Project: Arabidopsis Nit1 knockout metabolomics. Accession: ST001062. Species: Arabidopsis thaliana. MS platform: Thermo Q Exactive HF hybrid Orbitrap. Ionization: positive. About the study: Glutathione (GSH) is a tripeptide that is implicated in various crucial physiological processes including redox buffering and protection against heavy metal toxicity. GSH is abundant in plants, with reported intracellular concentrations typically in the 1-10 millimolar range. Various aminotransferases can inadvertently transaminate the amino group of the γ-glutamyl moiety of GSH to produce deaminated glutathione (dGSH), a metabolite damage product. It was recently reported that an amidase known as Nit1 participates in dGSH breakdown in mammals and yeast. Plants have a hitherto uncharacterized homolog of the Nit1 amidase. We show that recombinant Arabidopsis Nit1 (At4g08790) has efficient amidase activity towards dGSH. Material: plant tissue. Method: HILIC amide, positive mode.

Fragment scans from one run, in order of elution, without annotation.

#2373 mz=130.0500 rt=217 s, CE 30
84.0445:100
130.0502:20

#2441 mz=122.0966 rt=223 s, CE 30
122.0965:100
79.0545:1

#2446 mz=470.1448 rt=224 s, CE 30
130.0652:100

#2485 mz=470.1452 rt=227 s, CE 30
130.0653:100

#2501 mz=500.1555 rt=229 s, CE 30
160.0758:100
145.0526:2
132.0809:1
130.0652:1

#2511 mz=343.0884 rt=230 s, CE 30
147.0475:100
119.0528:22
165.0584:10
325.1078:9
307.0964:8
265.0858:7
293.0815:6
137.0601:4
201.0555:3
101.0598:3
240.2329:2
55.0548:2
309.1026:2
237.0904:2
205.0649:1
85.0284:1
297.1120:1
175.0748:1
103.0757:1

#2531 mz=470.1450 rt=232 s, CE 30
130.0652:100

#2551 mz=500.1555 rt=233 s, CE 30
160.0758:100
132.0808:3
130.0653:2

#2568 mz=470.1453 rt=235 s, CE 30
130.0653:100

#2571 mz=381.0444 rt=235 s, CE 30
219.0579:100
381.0442:99
186.0792:29
218.0503:19
185.0708:14
85.0285:8
188.0396:4
208.0603:4
354.9462:3
250.8317:3
127.0395:3
297.1472:3
143.0601:3
258.9441:3

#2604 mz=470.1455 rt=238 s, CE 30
130.0653:100
218.0891:2

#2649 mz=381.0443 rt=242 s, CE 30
381.0443:100
219.0584:9
186.0790:2
164.0701:2
190.0983:1
208.0597:1
218.9120:1
267.0168:1
222.0084:1

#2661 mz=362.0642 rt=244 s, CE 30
165.0912:100
362.0630:74
85.0290:9
179.0337:8

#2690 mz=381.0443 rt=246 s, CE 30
381.0440:100
219.0589:3
218.8993:2
202.1140:2
229.8847:2
336.2705:2

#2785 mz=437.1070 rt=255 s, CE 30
437.1071:100
275.0535:2
392.4414:1

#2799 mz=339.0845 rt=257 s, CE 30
339.0822:100
213.7761:72
147.0473:70
177.0554:16
119.0529:14
114.0917:13
207.0655:11
160.0961:9
154.1233:9
210.0539:9

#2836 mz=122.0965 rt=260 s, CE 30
122.0965:100
79.0544:1

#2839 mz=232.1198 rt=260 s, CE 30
215.0928:100
159.0307:72
158.0272:61
213.7829:59
141.0005:44
85.0283:43
142.0037:43

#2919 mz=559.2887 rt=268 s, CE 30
559.2891:100
160.0765:3
161.0790:2
139.8162:1
216.1014:1
216.1250:1
482.2021:1

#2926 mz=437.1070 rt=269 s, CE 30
437.1071:100
275.0529:2
131.0892:2

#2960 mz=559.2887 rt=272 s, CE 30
559.2893:100
160.0758:6
161.0787:2
139.8158:1
145.0525:1
119.9409:1

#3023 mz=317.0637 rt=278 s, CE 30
317.0637:100
52.9479:1

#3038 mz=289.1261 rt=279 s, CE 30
289.1260:100
218.0792:1

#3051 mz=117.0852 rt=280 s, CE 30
117.0851:100
89.0902:9
107.1007:2
75.0632:1

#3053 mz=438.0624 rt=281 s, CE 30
438.0622:100
276.0094:4

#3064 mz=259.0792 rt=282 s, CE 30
259.0791:100
212.7171:6

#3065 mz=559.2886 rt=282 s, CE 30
559.2889:100
160.0758:7
161.0791:4
216.7553:1
139.8158:1
139.8264:1

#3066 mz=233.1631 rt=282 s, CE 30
117.0851:100

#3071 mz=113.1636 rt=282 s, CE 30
96.0443:100
70.0655:99
61.0045:74
54.0229:64

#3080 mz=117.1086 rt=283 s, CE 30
89.0902:100
75.0633:14
107.1009:12

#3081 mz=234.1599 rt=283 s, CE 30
117.0852:100
118.0892:71

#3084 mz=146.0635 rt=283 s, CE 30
146.0616:100
61.0109:40
101.0422:38
82.0654:38
55.0546:38
87.0264:31
98.0602:27
65.0057:15
129.0374:7
75.0263:7
128.0499:4
70.0654:4
55.0178:4
63.9226:4
56.0499:4

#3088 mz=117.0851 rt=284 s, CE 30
117.0851:100
89.0902:9
75.0632:1
107.1009:1

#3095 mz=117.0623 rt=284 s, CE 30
89.0902:100
75.0633:15
107.1009:6

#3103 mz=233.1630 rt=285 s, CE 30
117.0851:100
212.7925:3
212.8170:1

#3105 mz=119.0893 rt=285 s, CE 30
119.0899:100
89.0905:8
91.0544:7
96.0529:4
73.0848:2

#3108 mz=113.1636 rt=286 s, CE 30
107.9608:100

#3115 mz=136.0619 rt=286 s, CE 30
136.0619:100
119.0355:2

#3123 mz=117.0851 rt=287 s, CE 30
117.0852:100
89.0903:10
106.8942:1

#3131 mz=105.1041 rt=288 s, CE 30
61.0844:100
60.0811:65
59.0688:8
58.0654:5
